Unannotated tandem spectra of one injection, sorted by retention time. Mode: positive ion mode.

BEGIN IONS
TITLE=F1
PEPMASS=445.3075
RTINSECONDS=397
105.0311 7
107.0844 3
121.0991 4
135.1147 4
149.0576 3
159.1136 2
163.0752 3
163.1457 3
164.0805 2
189.1280 2
253.0096 3
263.0780 3
267.1672 2
293.2165 2
437.1779 3
443.2956 23
445.3065 100
END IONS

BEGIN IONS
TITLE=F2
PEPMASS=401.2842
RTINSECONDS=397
81.0680 4
105.0329 5
109.0989 4
119.0836 3
133.0976 5
145.0984 3
147.1135 3
149.0535 3
163.0729 12
171.0534 4
175.1094 3
197.0088 7
215.0220 4
399.2671 14
399.3003 8
401.2824 100
END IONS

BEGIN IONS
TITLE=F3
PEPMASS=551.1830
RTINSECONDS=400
105.0317 10
149.0574 100
150.0613 10
193.0829 6
END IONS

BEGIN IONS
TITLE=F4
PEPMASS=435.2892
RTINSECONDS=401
89.0557 9
105.0297 11
107.0718 5
107.0856 7
109.0997 5
111.0416 11
127.0734 8
135.1135 5
145.1185 16
147.1133 6
149.0553 6
149.1271 6
155.0680 100
156.0716 11
157.0831 12
163.0733 11
163.1322 20
164.1313 5
173.0798 16
191.1061 5
201.1258 5
217.1049 9
253.0689 5
261.1306 5
317.1903 6
353.1684 7
405.1591 5
433.2835 6
END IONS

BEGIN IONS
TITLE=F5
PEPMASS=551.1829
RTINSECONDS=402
105.0316 11
149.0571 100
150.0616 10
163.0735 6
193.0827 7
333.0897 6
548.3757 5
END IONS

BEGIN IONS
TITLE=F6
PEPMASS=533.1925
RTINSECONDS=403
105.0316 84
106.0349 6
149.0574 10
163.0732 100
164.0762 11
178.9988 5
197.0100 8
209.0624 3
215.0191 13
240.0885 4
249.0912 2
295.0799 4
301.1045 33
302.1083 3
313.0902 3
319.0444 3
341.0656 4
359.0752 4
362.1220 90
363.1248 12
364.1211 3
381.0966 13
382.0977 3
399.1059 50
400.1092 12
503.1303 83
504.1336 28
505.1345 5
521.1403 34
522.1428 9
531.3453 3
END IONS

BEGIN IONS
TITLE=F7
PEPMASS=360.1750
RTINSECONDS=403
105.0318 84
106.0348 6
163.0731 100
164.0766 9
178.9996 3
197.0091 6
215.0194 11
END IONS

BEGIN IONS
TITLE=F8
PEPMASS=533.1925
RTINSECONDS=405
105.0319 87
106.0350 7
149.0575 17
163.0729 100
164.0762 13
178.9993 5
197.0088 9
209.0626 4
215.0201 15
240.0873 4
249.0920 2
295.0798 4
301.1049 31
302.1091 4
313.0915 4
319.0448 5
341.0650 4
359.0750 4
362.1220 89
363.1242 12
364.1191 2
381.0956 15
382.0972 4
399.1057 53
400.1093 11
401.1091 2
503.1304 86
504.1341 28
505.1343 5
521.1411 33
522.1423 9
523.1440 2
531.3444 3
END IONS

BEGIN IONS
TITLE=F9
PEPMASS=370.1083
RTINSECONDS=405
95.0452 2
105.0320 100
106.0349 9
163.0734 43
164.0775 5
209.0192 3
253.0110 8
END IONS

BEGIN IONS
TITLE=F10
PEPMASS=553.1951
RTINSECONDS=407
105.0316 11
106.0476 4
149.0573 74
150.0611 7
163.0733 4
189.1089 2
193.0820 5
233.0773 2
293.2050 2
333.0878 21
334.0923 4
362.1241 1
388.3054 2
431.1611 12
432.1650 2
553.1967 100
END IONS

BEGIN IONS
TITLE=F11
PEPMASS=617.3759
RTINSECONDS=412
80.0534 9
89.0574 50
102.0653 24
121.0622 40
124.0782 32
133.0827 100
138.0876 14
144.0728 11
146.0897 18
147.0773 16
149.0918 9
154.0820 12
155.0969 9
165.0878 22
166.0877 15
175.0898 7
177.1090 28
221.1341 10
247.2018 45
248.2047 8
291.2249 24
321.2320 27
331.9475 8
351.9533 9
393.9635 12
407.1979 15
413.9663 8
415.9643 13
438.3472 18
451.2194 26
455.9785 13
475.9877 16
477.9782 35
495.2478 14
539.9952 77
558.0091 26
END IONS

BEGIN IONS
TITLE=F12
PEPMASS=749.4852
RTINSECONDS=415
87.0460 7
89.0611 42
102.0691 20
117.0929 6
121.0661 18
124.0827 24
131.0719 6
133.0879 100
134.0905 6
144.0796 21
146.0961 14
147.0833 15
149.0980 8
155.1026 19
165.0942 17
166.0938 14
175.1006 8
177.1153 46
188.1081 9
199.1287 6
209.1200 7
210.1223 6
221.1420 12
232.1355 6
247.2099 63
248.2128 10
273.2273 6
291.2371 49
292.2420 9
407.2103 15
451.2383 15
495.2668 9
746.4530 70
746.9559 54
747.4614 26
747.9630 11
END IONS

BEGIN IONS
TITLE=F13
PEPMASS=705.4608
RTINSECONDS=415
89.0611 5
102.0695 2
121.0673 4
124.0829 3
133.0881 12
155.1022 2
163.0782 4
165.0941 2
177.1156 6
247.2104 7
291.2374 6
365.1427 100
366.1464 19
702.4261 7
702.9248 6
703.4301 3
END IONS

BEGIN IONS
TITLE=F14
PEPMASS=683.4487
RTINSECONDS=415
80.0564 7
85.1031 5
87.0460 9
89.0608 38
102.0692 25
121.0665 35
124.0828 29
131.0725 6
133.0881 100
134.0922 5
135.0830 5
144.0794 11
146.0969 15
147.0835 15
149.0971 8
155.1025 16
165.0942 22
166.0941 12
175.0999 6
177.1155 46
209.1221 6
221.1428 10
247.2097 51
248.2141 15
291.2369 45
292.2417 9
341.2725 15
365.1422 11
366.1470 9
407.2102 8
451.2380 10
495.2674 7
680.4122 63
680.9134 47
681.4157 24
681.9170 9
END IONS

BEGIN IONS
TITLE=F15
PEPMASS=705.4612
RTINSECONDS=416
85.1034 3
87.0463 5
89.0617 20
102.0701 8
117.0945 4
121.0675 19
124.0831 11
133.0886 54
144.0804 11
146.0970 8
147.0837 9
149.0987 5
155.1028 8
163.0792 4
165.0950 8
166.0947 8
175.1000 4
177.1163 26
188.1089 5
209.1204 4
221.1443 7
247.2121 32
248.2155 7
273.2266 3
291.2387 23
292.2417 5
365.1445 100
366.1488 19
407.2144 8
451.2409 8
452.2431 3
495.2680 6
702.4293 41
702.9316 36
703.4335 16
703.9391 6
END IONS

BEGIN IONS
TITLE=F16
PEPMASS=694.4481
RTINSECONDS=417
85.1029 8
89.0616 45
102.0689 7
121.0680 23
124.0840 11
131.0736 8
133.0892 100
144.0807 34
147.0846 16
149.0998 10
163.1165 7
165.0948 18
166.0941 25
175.1032 9
177.1169 46
188.1070 13
210.1216 11
221.1442 20
247.2119 69
248.2151 14
291.2394 55
292.2423 16
363.1863 13
407.2136 31
408.2170 10
451.2404 45
452.2448 9
495.2687 30
496.2705 8
539.2948 14
691.4157 14
691.9151 11
692.4127 9
END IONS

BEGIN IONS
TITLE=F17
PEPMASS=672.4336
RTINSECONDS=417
85.1037 8
87.0461 10
89.0615 49
121.0671 28
131.0724 8
133.0891 100
144.0804 31
147.0840 18
149.1001 10
165.0946 15
166.0947 22
175.1006 9
177.1171 52
188.1083 15
221.1437 16
241.2220 8
247.2115 68
248.2154 11
273.2272 8
291.2383 45
292.2433 11
363.1884 15
407.2135 36
408.2180 7
451.2404 47
452.2448 11
495.2691 31
496.2731 7
539.2950 11
669.3996 10
669.8987 9
END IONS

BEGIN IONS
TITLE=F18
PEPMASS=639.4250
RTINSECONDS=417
73.0304 5
80.0556 8
87.0461 9
89.0617 43
102.0704 22
117.0933 5
121.0673 44
124.0836 26
133.0890 100
134.0923 6
135.0839 5
144.0800 14
146.0979 12
147.0833 16
149.0982 10
155.1030 13
163.1138 5
165.0942 20
166.0948 12
168.1117 6
175.1005 5
177.1164 48
209.1228 5
221.1445 9
247.2117 66
248.2161 11
291.2388 39
292.2426 8
337.2159 5
407.2113 11
451.2419 14
495.2669 7
636.3878 95
636.8902 58
637.3909 34
637.8931 9
END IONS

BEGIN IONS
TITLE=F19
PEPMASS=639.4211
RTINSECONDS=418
80.0559 10
85.1027 7
87.0459 11
89.0620 44
102.0702 22
121.0671 45
122.0704 5
124.0837 27
131.0719 5
133.0891 100
134.0933 5
135.0843 6
144.0803 15
146.0980 13
147.0836 20
149.1000 9
155.1034 12
163.1151 5
165.0947 23
166.0953 12
177.1167 41
209.1231 5
221.1428 11
247.2116 63
248.2158 10
273.2277 5
291.2396 36
292.2418 8
363.1862 7
407.2143 12
451.2400 12
495.2701 9
636.3889 96
636.8911 71
637.3917 35
637.8948 9
END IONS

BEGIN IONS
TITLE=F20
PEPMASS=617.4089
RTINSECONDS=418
80.0561 8
85.1022 5
87.0458 8
89.0616 40
102.0699 20
121.0676 44
122.0701 6
124.0831 22
133.0889 79
134.0925 6
135.0837 6
144.0802 16
146.0980 12
147.0842 18
149.0997 7
155.1031 12
163.1130 6
165.0948 23
166.0948 11
177.1172 37
221.1459 8
247.2116 54
248.2150 10
291.2388 31
292.2441 11
407.2112 11
451.2401 12
476.0063 7
477.9994 10
495.2687 8
540.0191 32
558.0292 10
614.3743 100
614.8765 67
615.3770 30
615.8796 9
END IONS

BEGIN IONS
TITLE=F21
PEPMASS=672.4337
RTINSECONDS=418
85.1033 10
87.0465 11
89.0617 49
121.0672 18
124.0836 9
131.0738 8
133.0891 100
134.0925 8
144.0805 32
147.0844 20
149.1004 12
155.1046 8
163.1165 7
165.0970 14
166.0945 20
175.1034 8
177.1163 56
188.1076 13
221.1442 14
241.2229 17
247.2121 66
248.2148 12
273.2287 9
291.2397 46
292.2423 11
363.1861 14
407.2137 34
408.2166 9
451.2433 43
452.2450 10
495.2684 30
496.2688 9
539.2987 13
669.4025 16
669.9015 10
END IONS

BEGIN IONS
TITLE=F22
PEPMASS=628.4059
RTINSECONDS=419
85.1022 8
87.0461 7
89.0620 54
117.0930 7
121.0676 27
133.0891 100
134.0914 7
144.0811 32
147.0844 15
149.0988 10
165.0968 12
166.0952 16
177.1172 45
188.1097 6
209.1229 6
210.1234 6
221.1435 13
241.2223 19
247.2116 63
248.2148 10
291.2384 40
292.2443 9
363.1874 16
407.2127 32
408.2168 8
451.2407 42
452.2450 12
495.2696 30
496.2680 8
539.3013 9
625.3804 14
625.8769 7
END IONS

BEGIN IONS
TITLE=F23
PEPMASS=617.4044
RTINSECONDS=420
80.0565 10
85.1025 9
89.0619 29
102.0698 19
121.0676 41
124.0829 26
133.0891 80
144.0790 9
146.0974 16
147.0835 12
149.0988 12
155.1044 13
165.0942 16
166.0950 10
177.1156 33
188.1068 9
221.1430 9
247.2112 53
248.2148 8
291.2391 31
292.2411 9
319.2311 76
320.2367 15
393.9807 7
407.2123 12
451.2402 20
455.9981 9
476.0015 12
477.9994 16
495.2723 11
540.0169 48
558.0306 18
614.3738 100
614.8762 69
615.3779 33
615.8806 9
END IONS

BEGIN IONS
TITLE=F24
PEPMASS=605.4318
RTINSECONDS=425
89.0609 1
121.0669 1
124.0835 1
133.0876 3
144.0780 1
147.0823 1
177.1152 1
247.2077 1
291.2351 1
365.1418 1
407.2083 1
451.2353 1
495.2637 1
602.2135 2
602.3578 1
603.2208 1
603.3829 1
605.4327 100
END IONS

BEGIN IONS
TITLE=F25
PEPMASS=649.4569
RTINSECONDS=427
89.0607 3
102.0698 1
121.0660 1
124.0848 1
133.0869 4
135.0814 1
144.0784 1
147.0732 1
149.0993 1
166.0947 1
177.1149 2
247.2100 1
261.2235 1
291.2393 1
337.1087 8
338.1105 1
353.2059 1
353.2750 1
365.1414 1
369.1748 4
370.1769 1
371.1853 1
371.2167 1
389.1830 1
407.2113 1
451.2390 1
475.3149 1
483.2948 1
495.2583 1
646.3978 15
646.8991 10
647.4024 8
647.9017 1
649.4578 100
END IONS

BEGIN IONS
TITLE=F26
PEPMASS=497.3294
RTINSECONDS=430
71.0879 1
80.0571 1
85.1015 1
89.0400 1
89.0607 6
102.0691 3
107.0705 1
111.0785 1
124.0815 1
133.0876 12
144.0787 2
155.1023 1
166.0900 1
177.1154 5
241.2209 5
242.2243 1
251.0840 1
277.1006 2
319.1396 1
472.3064 2
494.3160 20
494.8187 14
495.3220 7
495.8185 1
497.3260 100
END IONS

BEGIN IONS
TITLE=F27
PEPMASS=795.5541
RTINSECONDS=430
133.0871 1
177.1127 1
793.5365 3
795.5549 100
END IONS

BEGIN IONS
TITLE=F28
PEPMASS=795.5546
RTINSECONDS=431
133.0874 1
793.5376 3
795.5557 100
END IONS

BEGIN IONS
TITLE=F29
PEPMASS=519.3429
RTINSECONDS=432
89.0609 4
102.0693 2
133.0877 6
177.1138 3
241.2186 2
516.3297 11
516.8317 8
517.3774 100
519.3391 64
END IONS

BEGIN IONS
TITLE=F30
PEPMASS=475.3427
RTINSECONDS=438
73.0295 2
89.0609 7
102.0685 5
133.0876 14
177.1153 3
277.0998 2
318.2061 2
450.2920 2
472.3046 31
472.8050 19
473.3512 100
473.8092 3
END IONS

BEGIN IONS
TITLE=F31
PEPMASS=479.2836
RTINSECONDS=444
89.0609 9
133.0874 16
137.0012 46
147.0235 5
155.0113 4
163.0177 3
173.0001 3
177.1150 7
191.0134 18
193.0661 6
200.9984 9
219.0086 100
220.0131 8
237.0193 11
275.0724 7
283.1786 8
293.0817 7
349.1454 8
465.3866 4
476.3158 2
477.3288 3
END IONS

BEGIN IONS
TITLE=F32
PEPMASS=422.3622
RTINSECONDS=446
89.0609 3
133.0872 3
134.9858 9
152.9969 39
162.9814 30
180.9921 100
181.9960 5
199.0032 16
237.0552 5
311.1295 2
END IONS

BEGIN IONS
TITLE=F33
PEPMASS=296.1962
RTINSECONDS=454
100.9927 6
119.0035 3
126.0501 4
139.0555 10
145.0175 10
148.0575 6
161.0663 31
163.0301 28
181.0403 18
182.0413 3
183.0794 41
189.0451 13
205.0408 4
205.0942 25
207.0551 51
225.0676 6
233.0717 32
251.0823 50
252.0896 6
259.0909 4
274.1827 12
275.1865 5
277.0983 27
278.0991 4
294.3184 8
296.1960 100
END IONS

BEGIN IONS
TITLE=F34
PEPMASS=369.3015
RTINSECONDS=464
251.0810 2
321.1250 1
347.2301 3
369.3018 100
END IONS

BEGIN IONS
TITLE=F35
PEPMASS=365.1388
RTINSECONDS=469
365.1394 100
END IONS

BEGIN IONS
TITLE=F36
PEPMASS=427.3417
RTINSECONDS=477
109.1042 2
117.0707 1
123.1199 1
147.1190 1
149.1330 2
151.0765 2
155.0860 1
159.1188 2
161.1353 1
173.0933 1
173.1324 1
211.1450 2
225.0803 4
253.1997 1
273.2250 5
285.2181 1
381.3188 19
382.3207 6
383.3350 2
393.3537 2
411.3579 2
425.2849 1
425.3356 2
427.3407 100
END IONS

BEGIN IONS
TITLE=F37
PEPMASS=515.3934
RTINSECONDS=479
397.2980 1
477.3349 1
512.3325 1
513.3680 3
515.3925 100
END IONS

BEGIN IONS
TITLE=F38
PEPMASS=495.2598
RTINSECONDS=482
89.0600 5
133.0859 4
283.1782 3
327.0696 2
383.1336 8
384.1347 2
439.1994 23
440.2021 5
492.3406 2
493.3329 100
495.2598 70
END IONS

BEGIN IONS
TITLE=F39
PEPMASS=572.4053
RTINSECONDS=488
117.0917 100
133.0847 19
135.1177 14
157.1017 19
175.1340 50
177.1161 14
255.1513 19
261.1138 47
309.1391 11
313.1993 27
314.2069 12
331.2083 18
337.1036 95
338.1094 10
365.1369 38
371.2417 12
389.2556 60
390.2529 17
397.3459 12
429.2852 13
447.2932 63
448.2994 20
487.3278 10
505.3381 42
506.3362 23
545.3695 10
563.3824 25
564.3674 17
569.3997 81
569.8786 13
570.4067 53
END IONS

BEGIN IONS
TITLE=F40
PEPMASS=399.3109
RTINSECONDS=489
145.1034 3
311.2956 5
383.3347 4
397.2981 17
399.3114 100
END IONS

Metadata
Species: Homo sapiens
MS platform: maXis
Preparation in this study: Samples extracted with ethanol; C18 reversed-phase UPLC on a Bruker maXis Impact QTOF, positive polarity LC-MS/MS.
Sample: material: skin swab; method: C18 RP-UPLC maXis Impact positive mode; clinical group: healthy late preterm infant
